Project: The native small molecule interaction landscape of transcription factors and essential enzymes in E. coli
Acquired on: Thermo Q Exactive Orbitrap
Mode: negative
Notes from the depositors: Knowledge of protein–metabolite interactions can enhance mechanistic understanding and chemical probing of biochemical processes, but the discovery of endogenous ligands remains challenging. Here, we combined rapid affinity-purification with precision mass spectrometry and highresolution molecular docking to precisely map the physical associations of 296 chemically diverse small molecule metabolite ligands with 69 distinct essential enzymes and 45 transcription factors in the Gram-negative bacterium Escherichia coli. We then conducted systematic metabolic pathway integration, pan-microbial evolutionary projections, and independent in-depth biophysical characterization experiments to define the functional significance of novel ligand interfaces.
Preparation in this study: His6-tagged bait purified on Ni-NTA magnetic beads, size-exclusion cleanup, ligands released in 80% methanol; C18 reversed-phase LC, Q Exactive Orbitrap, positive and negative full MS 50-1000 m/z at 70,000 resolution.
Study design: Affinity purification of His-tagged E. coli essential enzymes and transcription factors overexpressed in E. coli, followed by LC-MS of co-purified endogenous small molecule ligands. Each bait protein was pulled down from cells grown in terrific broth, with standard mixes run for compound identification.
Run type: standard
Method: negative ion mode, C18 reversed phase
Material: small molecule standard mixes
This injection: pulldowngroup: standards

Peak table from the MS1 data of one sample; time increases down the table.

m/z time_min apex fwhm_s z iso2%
206.081 1.72 8.4e3 13 - -
287.267 1.72 6.9e3 5 - -
394.891 1.72 6.8e3 15 - -
258.857 1.72 5.7e3 22 - -
223.839 1.72 5.7e3 8 - -
189.857 1.72 4.5e3 14 - -
159.014 1.74 7.8e3 7 - -
205.013 1.74 6.0e3 9 - -
435.875 1.74 5.9e3 9 - -
269.837 1.74 4.8e3 7 - -
174.055 1.76 5.4e4 12 - -
204.066 1.76 2.5e4 13 - -
301.998 1.76 1.7e4 9 - -
218.045 1.76 8.3e3 10 - -
358.961 1.76 6.8e3 23 - -
275.008 1.76 6.6e3 12 - -
252.878 1.76 5.9e3 10 - -
300.895 1.78 9.5e3 24 - -
308.844 1.78 8.5e3 67 - -
390.860 1.78 8.1e3 13 - -
262.854 1.78 7.5e3 40 - -
180.066 1.78 7.1e3 22 - -
284.917 1.78 6.5e3 7 - -
244.972 1.78 6.3e3 23 - -
171.065 1.78 6.1e3 40 - -
244.887 1.78 6.0e3 23 - -
282.929 1.78 5.1e3 8 - -
246.881 1.79 1.4e4 72 - -
454.842 1.79 8.2e3 24 - -
442.825 1.79 7.7e3 21 - -
172.097 1.79 6.1e3 17 - -
488.830 1.79 6.0e3 23 - -
409.876 1.79 5.8e3 8 - -
172.957 1.81 1.1e5 220 - -
296.017 1.81 3.9e4 36 - -
249.008 1.81 3.8e4 29 - -
239.034 1.81 1.2e4 19 - -
238.895 1.81 9.3e3 24 - -
264.980 1.81 8.7e3 26 - -
394.854 1.81 8.7e3 72 - -
